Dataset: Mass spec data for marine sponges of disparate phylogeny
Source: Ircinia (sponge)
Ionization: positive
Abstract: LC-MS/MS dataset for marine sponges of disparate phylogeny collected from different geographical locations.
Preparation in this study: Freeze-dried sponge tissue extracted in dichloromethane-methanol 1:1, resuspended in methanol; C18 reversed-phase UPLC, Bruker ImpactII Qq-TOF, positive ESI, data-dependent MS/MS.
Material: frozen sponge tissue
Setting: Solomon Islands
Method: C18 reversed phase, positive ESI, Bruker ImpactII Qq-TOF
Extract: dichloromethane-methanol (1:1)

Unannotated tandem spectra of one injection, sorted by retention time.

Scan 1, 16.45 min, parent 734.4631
tall (30-100%): 702.437 703.440 734.462
medium (5-30%): 184.073 591.571 704.443 732.445 732.589
short (0-5%): 95.085 137.132 177.163 191.180 512.265 526.280 550.281 566.311 578.313 592.575 731.420 731.471

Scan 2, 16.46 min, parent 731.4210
tall (30-100%): 702.437
medium (5-30%): 184.073 591.572 703.441 731.421
short (0-5%): 95.085 109.101 137.133 177.164 191.179 203.179 297.243 512.266 526.280 550.280 592.576 698.436 701.410 704.443 712.422

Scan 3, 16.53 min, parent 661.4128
tall (30-100%): 95.086 137.133 177.163 191.179 628.402 629.405 658.393 659.394
medium (5-30%): 121.100 123.117 203.180

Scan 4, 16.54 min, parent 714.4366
tall (30-100%): 477.190 625.388 669.378 670.382
medium (5-30%): 449.194 478.194 479.198 523.233 626.393 671.385 712.420 714.435
short (0-5%): 123.116 137.133 177.163 189.163 337.181 387.216 450.200 524.236 525.247 627.394 680.396 681.397 683.395 684.401

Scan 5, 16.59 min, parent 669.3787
tall (30-100%): 477.190 478.194 625.388 669.378
medium (5-30%): 449.196 626.391 627.393
short (0-5%): 95.085 109.101 121.101 123.117 137.132 177.164 191.179 203.179 263.054 287.019 450.200 479.198 481.222 503.242 519.237 535.268 547.268

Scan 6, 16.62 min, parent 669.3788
tall (30-100%): 477.190 625.388 669.377
medium (5-30%): 287.018 449.196 478.194 479.198 626.391 627.394
short (0-5%): 95.086 137.132 177.163 191.179 450.198 481.222

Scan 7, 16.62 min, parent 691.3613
tall (30-100%): 691.359
medium (5-30%): 688.421 689.408
short (0-5%): 137.132 177.164 500.179 656.404

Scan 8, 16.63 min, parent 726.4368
tall (30-100%): 534.248 726.436
medium (5-30%): 535.251
short (0-5%): 536.254

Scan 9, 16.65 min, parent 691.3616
tall (30-100%): 691.360
medium (5-30%): 500.179 688.427 689.406
short (0-5%): 137.132 177.164 499.171 656.403

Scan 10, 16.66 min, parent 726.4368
tall (30-100%): 534.248 726.436
medium (5-30%): 535.252 536.251
short (0-5%): 723.386

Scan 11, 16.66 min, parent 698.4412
tall (30-100%): 698.441
medium (5-30%): 191.179 477.190 506.254 625.386 666.415 667.418
short (0-5%): 177.163 551.262 669.380

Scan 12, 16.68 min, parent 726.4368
tall (30-100%): 534.249 535.252 726.437
medium (5-30%): 536.254
short (0-5%): 723.386

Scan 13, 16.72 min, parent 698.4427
tall (30-100%): 698.441
medium (5-30%): 191.179 477.191 506.254 625.391 666.415 667.417 669.380 695.466
short (0-5%): 137.132 177.164 695.410

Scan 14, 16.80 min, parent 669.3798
tall (30-100%): 477.190 625.389 669.379
medium (5-30%): 449.196 478.193 624.403 626.391
short (0-5%): 95.085 121.101 123.116 137.132 177.164 191.179 286.032 287.018 450.200 479.199 518.254 627.397

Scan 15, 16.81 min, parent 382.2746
tall (30-100%): 382.274
medium (5-30%): 190.086 191.094

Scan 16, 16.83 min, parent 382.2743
tall (30-100%): 382.274
medium (5-30%): 190.086 191.094
short (0-5%): 380.257

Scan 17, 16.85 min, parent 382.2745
tall (30-100%): 382.274
medium (5-30%): 190.086 191.094
short (0-5%): 192.099

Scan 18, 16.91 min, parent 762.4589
tall (30-100%): 184.073 762.458
medium (5-30%): 137.132 177.164 426.300 540.258 570.271 700.387 718.431 730.435 731.435 732.411 733.413 760.584
short (0-5%): 191.180

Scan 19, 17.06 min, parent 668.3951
tall (30-100%): 137.133 477.190 503.243 621.311 653.386 666.369 668.395
medium (5-30%): 95.086 109.102 177.164 189.164 191.178 203.180 476.207 478.218 622.313 624.407 625.394

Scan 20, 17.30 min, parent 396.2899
tall (30-100%): 396.289
medium (5-30%): 204.102 205.109
short (0-5%): 162.055 206.113 394.273

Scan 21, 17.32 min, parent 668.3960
tall (30-100%): 668.394
medium (5-30%): 137.132 343.189 478.220 652.397 666.414
short (0-5%): 177.163 519.237

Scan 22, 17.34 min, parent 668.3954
tall (30-100%): 668.395
medium (5-30%): 652.401
short (0-5%): 177.164 343.191 478.221 516.276 519.238 653.404 666.416

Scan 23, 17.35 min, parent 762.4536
tall (30-100%): 184.073
medium (5-30%): 177.164 185.076 715.367 716.370 717.372 730.431 732.412 760.428 760.588 762.457
short (0-5%): 95.086 137.132 697.358

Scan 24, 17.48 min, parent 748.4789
tall (30-100%): 184.073 716.451 717.454 748.476
medium (5-30%): 137.132 177.164 374.231 392.241 666.414 698.443 718.457 746.603
short (0-5%): 185.077 200.054 342.206 398.232 656.430 699.446 713.421 746.456

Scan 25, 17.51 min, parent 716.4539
tall (30-100%): 684.424 685.427
medium (5-30%): 177.163 189.163 462.227 494.252 495.256 652.399 653.401 686.430 716.450
short (0-5%): 95.085 109.100 121.101 123.117 137.132 184.072 191.179 203.179 340.190 424.211 502.258 516.274 528.273 560.300 666.413 700.418 714.436

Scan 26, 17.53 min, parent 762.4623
tall (30-100%): 184.073
medium (5-30%): 177.163 717.434 718.436 728.450 729.450 760.584 762.455
short (0-5%): 137.132 185.076 327.195 359.222 730.429

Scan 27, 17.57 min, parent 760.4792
tall (30-100%): 184.073
medium (5-30%): 359.220 717.437 718.440 728.451 729.454 760.475
short (0-5%): 185.076 684.424 730.436

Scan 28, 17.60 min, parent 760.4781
tall (30-100%): 184.074
medium (5-30%): 684.425 717.435 718.440 728.450 729.456 760.478
short (0-5%): 185.076

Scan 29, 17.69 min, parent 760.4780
tall (30-100%): 184.073
medium (5-30%): 717.436 718.442 728.453 729.457 760.478
short (0-5%): 185.077 684.428

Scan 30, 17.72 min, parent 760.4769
tall (30-100%): 184.073
medium (5-30%): 717.437 728.452 729.453 760.472
short (0-5%): 684.426

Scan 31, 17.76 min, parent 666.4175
tall (30-100%): 634.389 666.416
medium (5-30%): 446.234 474.227 475.235 476.240 492.239 510.264 635.394
short (0-5%): 447.235 498.263 636.396

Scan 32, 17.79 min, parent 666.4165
tall (30-100%): 634.390 666.416
medium (5-30%): 446.231 474.228 475.235 476.242 492.237 510.264 635.394
short (0-5%): 636.396

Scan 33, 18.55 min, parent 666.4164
tall (30-100%): 666.415
medium (5-30%): 119.085 444.218 446.233 474.230 634.389 635.393

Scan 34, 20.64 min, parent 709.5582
tall (30-100%): 361.288 707.503 709.558

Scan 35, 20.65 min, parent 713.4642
tall (30-100%): 713.464
short (0-5%): 666.416 681.437 698.444 699.446 710.561

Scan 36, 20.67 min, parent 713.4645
tall (30-100%): 713.464
short (0-5%): 521.277 522.285 666.417 681.434 682.437 698.442 699.444 710.561

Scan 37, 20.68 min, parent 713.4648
tall (30-100%): 713.464
short (0-5%): 521.278 522.285 666.415 681.438 682.426 698.443 699.449 710.562

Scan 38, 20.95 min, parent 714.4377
tall (30-100%): 682.410 683.413
medium (5-30%): 650.385 651.387 684.418 712.457
short (0-5%): 102.126 681.431

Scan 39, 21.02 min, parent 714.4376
tall (30-100%): 682.408 683.413
medium (5-30%): 650.383 651.387 684.416 712.456

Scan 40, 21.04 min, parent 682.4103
tall (30-100%): 682.410
medium (5-30%): 270.039 312.085 315.194

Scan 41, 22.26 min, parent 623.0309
tall (30-100%): 475.994 477.989 540.007 558.017 623.032
medium (5-30%): 393.972 415.974 455.987

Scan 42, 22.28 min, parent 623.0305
tall (30-100%): 477.989 540.006 558.016 623.033
medium (5-30%): 331.953 393.972 413.977 415.972 455.986 475.993

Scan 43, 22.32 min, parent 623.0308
tall (30-100%): 393.971 477.989 540.006 558.017 623.031
medium (5-30%): 413.976 415.973 455.987 475.993

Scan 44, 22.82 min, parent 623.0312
tall (30-100%): 540.006 623.033
medium (5-30%): 331.952 351.959 393.972 413.976 415.971 455.988 475.992 477.990 558.016

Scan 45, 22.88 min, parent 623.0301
tall (30-100%): 477.988 540.005 558.018 623.032
medium (5-30%): 331.954 393.971 413.978 415.972 455.988 475.995

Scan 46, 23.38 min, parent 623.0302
tall (30-100%): 393.970 475.994 477.990 540.005 558.018 623.031
medium (5-30%): 331.953 413.978 455.987

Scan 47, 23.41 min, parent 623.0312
tall (30-100%): 393.970 475.994 477.990 540.006 558.017 623.032
medium (5-30%): 331.952 351.961 413.977 415.974 455.986

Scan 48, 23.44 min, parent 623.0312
tall (30-100%): 393.969 477.991 540.007 558.015 623.033
medium (5-30%): 331.953 413.976 415.973 455.987 475.995

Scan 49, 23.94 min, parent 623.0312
tall (30-100%): 393.970 455.988 475.995 477.990 540.007 558.016 623.032
medium (5-30%): 289.942 331.954 351.959 413.977 415.971

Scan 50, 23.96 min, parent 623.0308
tall (30-100%): 393.970 455.988 477.991 540.007 558.019 623.032
medium (5-30%): 331.954 413.976 415.973 475.994 541.007

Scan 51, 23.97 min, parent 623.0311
tall (30-100%): 393.970 455.987 475.993 477.990 540.006 558.019 623.032
medium (5-30%): 331.953 351.960 413.977 415.971 541.010
